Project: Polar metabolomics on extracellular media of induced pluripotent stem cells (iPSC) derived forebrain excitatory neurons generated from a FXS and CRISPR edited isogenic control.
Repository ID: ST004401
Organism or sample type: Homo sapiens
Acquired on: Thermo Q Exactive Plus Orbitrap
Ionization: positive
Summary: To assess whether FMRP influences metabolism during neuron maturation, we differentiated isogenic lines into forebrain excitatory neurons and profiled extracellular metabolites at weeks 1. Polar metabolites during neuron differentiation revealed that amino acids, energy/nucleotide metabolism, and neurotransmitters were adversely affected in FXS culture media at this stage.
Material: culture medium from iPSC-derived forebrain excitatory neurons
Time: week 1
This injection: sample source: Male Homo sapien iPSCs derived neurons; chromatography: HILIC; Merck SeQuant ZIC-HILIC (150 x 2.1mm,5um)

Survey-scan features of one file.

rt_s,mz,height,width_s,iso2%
535,152.107,3.4e4,16,-
535,108.081,3.3e4,29,-
536,118.091,1.1e5,102,-
536,232.040,1.0e5,62,-
536,265.154,5.3e4,25,-
536,197.129,4.6e4,25,-
536,288.192,4.4e4,64,-
536,135.092,4.0e4,67,-
536,279.101,3.3e4,31,-
538,159.076,1.0e5,15,-
538,149.071,4.5e4,73,-
538,249.054,4.5e4,10,-
538,305.071,4.5e4,17,-
538,209.038,4.4e4,16,-
538,166.123,3.3e4,13,-
539,118.082,9.1e4,22,-
539,176.103,7.7e4,13,-
539,266.087,6.9e4,15,-
539,238.144,3.1e4,10,-
539,283.165,3.1e4,13,-
541,179.154,2.3e5,64,-
541,225.016,7.3e4,13,-
541,189.994,6.1e4,17,-
541,182.023,5.8e4,17,-
541,220.097,3.1e4,12,-
542,128.954,2.8e5,7,-
542,168.012,7.3e4,16,-
542,162.076,7.0e4,25,-
542,205.971,6.4e4,15,-
542,165.068,5.1e4,48,-
542,240.109,4.7e4,60,-
542,126.103,3.9e4,74,-
542,183.113,3.7e4,17,-
544,148.133,9.7e4,17,-
544,206.055,8.3e4,15,-
544,138.058,4.4e4,12,-
544,212.033,3.6e4,23,-
544,174.149,3.0e4,10,-
545,251.989,8.7e4,28,-
545,115.050,3.9e4,73,-
545,119.049,2.7e4,9,-
545,135.077,2.4e4,13,-
547,118.083,9.2e4,33,-
547,152.082,8.4e4,171,-
547,155.982,5.2e4,20,-
547,178.035,4.1e4,32,-
547,162.102,3.5e4,22,-
548,144.928,4.9e4,28,-
548,105.111,3.5e4,23,-
548,190.071,3.0e4,13,-
549,154.123,4.5e4,29,-
549,175.144,3.9e4,67,-
549,151.035,3.6e4,48,-
549,105.070,3.5e4,65,-
549,137.046,3.2e4,9,-
549,232.118,3.1e4,13,-
549,134.081,3.1e4,7,-
549,123.067,2.3e4,17,-
549,238.118,2.3e4,13,-
551,260.076,8.1e4,12,-
551,186.944,8.0e4,23,-
551,193.122,4.8e4,28,-
551,168.113,3.5e4,26,-
551,118.075,3.2e4,17,-
551,210.124,2.5e4,15,-
552,278.087,3.4e5,10,-
552,340.061,8.5e4,12,-
552,318.079,8.2e4,15,-
552,253.984,3.9e4,25,-
552,171.138,3.4e4,23,-
552,175.098,2.9e4,36,-
552,175.090,2.2e4,10,-
554,128.954,4.6e5,17,-
554,276.119,6.4e4,12,-
554,234.016,5.1e4,23,-
554,227.103,4.1e4,26,-
554,88.087,4.0e4,52,-
554,221.074,3.1e4,16,-
554,180.113,2.5e4,12,-
555,111.092,4.5e5,107,-
555,118.082,1.1e5,55,-
555,202.922,7.8e4,20,-
555,136.950,6.2e4,26,-
555,219.073,6.1e4,31,-
555,218.039,5.1e4,28,-
555,143.049,3.5e4,35,-
555,167.013,3.4e4,22,-
555,203.956,2.7e4,13,-
555,200.165,2.5e4,10,-
555,147.065,2.3e4,9,-
557,192.032,3.8e5,22,-
557,146.027,2.1e5,22,-
557,298.052,1.2e5,16,-
557,137.984,7.6e4,29,-
557,197.008,6.2e4,29,-
557,320.034,5.6e4,15,-
557,289.976,4.7e4,16,-
557,115.964,4.0e4,31,-
557,405.199,3.4e4,29,-
557,209.128,3.2e4,22,-
557,100.022,2.9e4,16,-
557,254.021,2.7e4,15,-
557,215.094,2.4e4,28,-
558,122.007,1.1e5,25,-
558,178.098,3.4e4,22,-
558,257.978,3.2e4,10,-
558,156.149,3.1e4,10,-
558,146.060,3.1e4,23,-
558,203.184,2.9e4,32,-
558,163.087,2.8e4,26,-
558,199.108,2.6e4,23,-
560,235.996,6.6e4,16,-
560,195.974,5.9e4,26,-
560,96.958,5.9e4,28,-
560,120.972,5.7e4,23,-
560,110.068,5.6e4,17,-
560,212.084,5.4e4,28,-
560,162.929,5.3e4,23,-
560,181.031,4.2e4,25,-
560,71.069,3.3e4,20,-
560,150.027,2.9e4,12,-
560,119.093,2.7e4,9,-
560,113.035,2.2e4,13,-
561,137.107,4.3e4,15,-
561,353.207,3.6e4,13,-
561,232.118,2.3e4,12,-
563,74.061,3.1e5,6,-
563,183.078,3.2e4,31,-
563,199.015,2.7e4,16,-
564,394.145,2.6e5,13,-
564,88.113,8.0e4,130,-
564,140.021,3.9e4,47,-
564,118.123,2.8e4,7,-
564,124.112,2.7e4,16,-
564,156.059,2.4e4,15,-
565,97.992,3.8e5,58,-
565,416.127,6.8e4,13,-
565,600.283,4.0e4,20,-
565,134.118,3.7e4,38,-
565,174.124,2.2e4,12,-
567,157.028,4.6e4,47,-
567,109.101,4.5e4,68,-
567,260.983,4.4e4,7,-
567,239.001,4.1e4,10,-
567,345.090,3.4e4,7,-
567,220.007,3.1e4,7,-
568,284.995,9.6e4,13,-
568,110.067,5.2e4,7,-
568,192.102,3.1e4,35,-
570,323.108,3.2e5,17,-
570,114.092,3.1e5,29,-
570,263.013,1.8e5,15,-
570,208.133,6.2e4,77,-
570,234.054,4.6e4,19,-
570,124.059,3.6e4,57,-
570,154.061,3.6e4,9,-
570,197.129,3.5e4,9,-
570,107.050,3.0e4,25,-
571,249.045,1.7e5,15,-
571,271.027,4.3e4,10,-
571,131.082,4.1e4,60,-
571,133.097,3.4e4,25,-
571,170.065,3.1e4,22,-
573,179.030,4.5e4,31,-
573,217.019,4.0e4,32,-
573,174.112,3.4e4,20,-
573,457.043,2.9e4,6,-
574,243.027,6.7e4,15,-
574,152.107,3.6e4,20,-
574,109.040,3.5e4,42,-
574,206.067,3.3e4,32,-
576,165.051,7.8e4,31,-
576,280.040,5.8e4,31,-
576,140.002,4.1e4,29,-
576,225.124,3.5e4,13,-
576,238.180,3.0e4,16,-
576,95.086,2.6e4,25,-
576,211.144,2.5e4,10,-
577,93.045,3.5e5,35,-
577,331.147,2.4e5,13,-
577,273.144,5.8e4,13,-
577,650.070,4.6e4,23,-
577,215.158,3.7e4,59,-
577,118.123,3.4e4,9,-
577,108.081,2.7e4,17,-
577,194.137,2.7e4,10,-
579,291.155,3.5e5,13,-
579,120.081,3.4e5,83,-
579,111.069,1.1e5,22,-
579,258.046,5.5e4,25,-
579,450.024,5.1e4,25,-
579,232.997,5.0e4,28,-
579,105.074,3.8e4,16,-
579,158.077,3.6e4,23,-
579,169.072,2.2e4,10,-
580,217.032,8.3e4,15,-
580,157.083,6.8e4,9,-
580,158.084,6.2e4,23,-
580,110.069,5.0e4,12,-
580,118.092,4.3e4,41,-
